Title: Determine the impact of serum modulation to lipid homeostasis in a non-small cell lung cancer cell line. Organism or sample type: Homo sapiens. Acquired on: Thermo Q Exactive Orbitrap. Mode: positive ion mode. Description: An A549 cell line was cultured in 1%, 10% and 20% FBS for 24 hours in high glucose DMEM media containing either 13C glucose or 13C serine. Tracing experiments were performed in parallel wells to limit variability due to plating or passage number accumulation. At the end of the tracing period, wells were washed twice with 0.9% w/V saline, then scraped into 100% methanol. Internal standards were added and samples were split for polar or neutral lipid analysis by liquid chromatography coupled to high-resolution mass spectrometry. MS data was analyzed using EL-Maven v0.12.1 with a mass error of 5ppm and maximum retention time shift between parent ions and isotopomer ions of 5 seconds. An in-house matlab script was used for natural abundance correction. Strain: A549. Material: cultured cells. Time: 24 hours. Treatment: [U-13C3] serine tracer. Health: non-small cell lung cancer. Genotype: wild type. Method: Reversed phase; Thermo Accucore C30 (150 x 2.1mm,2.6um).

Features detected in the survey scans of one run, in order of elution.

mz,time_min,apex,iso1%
628.602,26.29,1.3e5,-
749.620,26.31,4.5e5,-
914.853,26.31,1.8e5,51
1292.206,26.32,1.4e5,59
659.574,26.34,3.1e5,42
1022.910,26.35,1.4e5,67
1381.248,26.35,1.3e5,91
1291.202,26.36,1.5e5,-
532.439,26.36,1.3e5,-
666.657,26.36,1.1e5,-
972.894,26.38,6.0e5,63
824.806,26.39,1.4e5,-
680.634,26.40,5.3e5,47
1065.881,26.40,1.1e5,100
477.464,26.40,9.6e4,-
789.853,26.40,1.2e5,53
775.636,26.43,6.6e5,51
791.610,26.43,1.3e5,69
798.711,26.43,1.1e5,72
852.249,26.44,9.2e4,-
1010.910,26.45,7.7e5,75
951.835,26.45,9.1e4,70
706.649,26.46,6.7e5,47
998.910,26.51,1.5e5,78
628.602,26.54,2.9e5,46
920.864,26.57,6.1e5,60
890.853,26.60,1.5e5,72
1039.865,26.62,1.5e5,85
894.848,26.68,2.8e5,62
869.793,26.68,1.9e5,65
591.572,26.68,1.1e5,-
1041.878,26.68,9.7e4,-
1013.850,26.72,1.2e5,-
680.632,26.75,3.4e5,52
991.865,26.76,3.3e5,71
1333.321,26.77,1.8e5,83
843.776,26.77,1.8e5,-
642.618,26.77,1.2e5,-
1350.372,26.77,1.1e5,-
1331.232,26.78,2.9e5,113
565.556,26.78,2.0e5,41
696.665,26.79,2.8e5,-
287.273,26.80,1.2e5,-
764.573,26.80,9.3e4,-
257.226,26.81,1.3e5,-
1332.082,26.81,1.3e5,-
731.548,26.81,1.2e5,-
1206.332,26.81,9.3e4,-
594.160,26.82,2.6e5,-
1340.161,26.82,2.4e5,101
1293.216,26.82,2.3e5,117
1303.212,26.82,1.7e5,-
243.210,26.82,1.5e5,-
1228.299,26.82,1.2e5,-
1030.840,26.82,1.1e5,-
844.779,26.82,1.1e5,-
1349.268,26.82,1.0e5,-
586.336,26.82,9.7e4,-
313.273,26.82,9.1e4,-
689.562,26.83,3.1e5,59
1090.962,26.83,1.8e5,-
1060.925,26.83,1.8e5,89
259.241,26.83,1.1e5,-
424.363,26.83,1.1e5,-
1048.924,26.83,9.2e4,75
697.668,26.84,1.6e5,-
988.943,26.84,1.1e5,-
892.541,26.84,9.2e4,-
1088.956,26.85,5.7e5,-
1331.079,26.85,1.3e5,-
965.849,26.86,4.9e5,66
989.947,26.86,1.2e5,-
1029.837,26.86,1.2e5,-
1024.924,26.86,1.2e5,73
485.112,26.86,1.0e5,-
595.165,26.86,9.6e4,-
1050.940,26.86,9.6e4,73
981.824,26.87,1.2e5,71
327.141,26.87,9.3e4,-
1280.351,26.87,9.2e4,-
1089.959,26.88,3.7e5,-
630.332,26.88,1.3e5,-
1351.207,26.88,1.3e5,45
836.237,26.88,1.2e5,-
1012.925,26.90,8.0e5,68
1371.264,26.91,3.2e5,108
1017.880,26.91,9.5e4,-
549.416,26.91,9.2e4,-
1041.881,26.94,9.5e4,-
939.834,26.95,3.1e5,-
725.620,26.95,2.5e5,68
322.176,26.97,1.0e5,-
984.894,26.99,2.4e5,77
937.889,27.01,1.8e5,-
940.838,27.02,2.1e5,37
1298.174,27.02,1.4e5,107
1307.233,27.03,1.3e5,114
751.635,27.03,1.2e5,59
1250.175,27.05,2.7e5,-
1272.157,27.06,8.3e5,98
1048.925,27.06,2.5e5,-
1288.132,27.06,1.3e5,59
962.927,27.06,9.2e4,-
1251.181,27.08,3.2e5,47
963.931,27.08,1.1e5,-
1049.929,27.09,1.9e5,46
401.268,27.09,9.6e4,-
557.409,27.09,9.2e4,-
1397.280,27.11,2.2e5,87
775.706,27.11,9.4e4,-
778.654,27.12,1.6e5,-
911.874,27.12,9.6e4,-
913.819,27.13,1.7e5,82
1022.910,27.13,1.5e5,71
1001.929,27.14,3.4e5,38
777.652,27.15,2.5e5,-
1000.926,27.18,4.8e5,-
383.367,27.19,9.1e4,-
1065.960,27.23,3.2e5,43
1088.956,27.23,1.4e5,-
817.884,27.24,1.0e5,-
974.911,27.25,8.0e5,72
1064.956,27.26,4.5e5,-
670.650,27.26,1.4e5,44
979.866,27.26,9.1e4,-
656.634,27.29,5.1e5,47
661.589,27.30,1.2e5,63
682.649,27.32,6.3e5,50
798.712,27.37,5.8e5,60
1050.941,27.38,1.2e5,79
734.680,27.42,1.4e5,54
1024.927,27.42,1.0e5,-
1039.944,27.46,3.7e5,-
948.895,27.49,4.4e5,-
1067.895,27.50,1.6e5,62
949.898,27.52,2.8e5,38
892.869,27.56,1.4e5,59
1020.901,27.57,1.6e5,-
656.633,27.59,2.9e5,44
1041.882,27.60,1.0e5,89
1019.896,27.61,2.4e5,-
923.883,27.61,1.7e5,-
922.879,27.64,2.8e5,-
993.881,27.66,4.7e5,80
867.856,27.67,1.9e5,-
371.326,27.67,1.6e5,-
1009.854,27.67,1.3e5,-
630.622,27.67,1.2e5,-
866.853,27.69,3.3e5,-
594.573,27.76,1.0e5,-
499.366,27.80,9.6e4,-
701.620,27.81,3.9e5,44
1375.294,27.81,1.3e5,110
1069.912,27.81,9.2e4,95
722.680,27.87,5.3e5,50
1012.926,27.87,2.8e5,70
1038.941,27.88,7.2e5,72
753.651,27.89,1.4e5,-
983.840,27.91,1.1e5,74
749.699,27.92,7.3e5,27
754.654,27.92,9.7e4,-
967.866,27.93,4.4e5,64
1090.972,27.97,4.5e5,76
774.712,27.98,7.8e5,57
1028.957,28.01,1.8e5,68
299.079,28.02,1.0e5,-
1064.957,28.04,5.2e5,-
941.850,28.04,1.7e5,62
800.728,28.07,4.9e5,57
267.171,28.10,2.2e5,-
322.174,28.11,1.4e5,-
675.604,28.12,4.2e5,52
1323.264,28.13,4.3e5,99
1328.219,28.13,1.3e5,102
1003.945,28.27,3.1e5,-
1004.948,28.30,1.2e5,-
1002.941,28.32,4.7e5,-
710.680,28.32,1.8e5,43
658.653,28.32,9.6e4,-
467.428,28.33,1.2e5,-
826.742,28.34,1.3e5,60
630.332,28.35,1.4e5,-
976.926,28.37,7.6e5,66
1066.972,28.37,5.1e5,76
1090.971,28.37,1.3e5,89
419.315,28.37,1.3e5,-
762.712,28.38,1.0e5,67
1042.972,28.39,4.1e5,72
1040.957,28.44,3.6e5,75
1064.956,28.44,1.5e5,76
527.504,28.44,9.4e4,-
950.911,28.48,2.8e5,69
1092.987,28.51,1.7e5,73
371.162,28.54,1.6e5,-
1119.002,28.58,9.8e4,83
750.712,28.63,4.4e5,59
292.133,28.68,1.6e5,-
724.790,28.69,1.1e5,-
1021.912,28.71,2.3e5,76
219.195,28.73,1.0e5,-
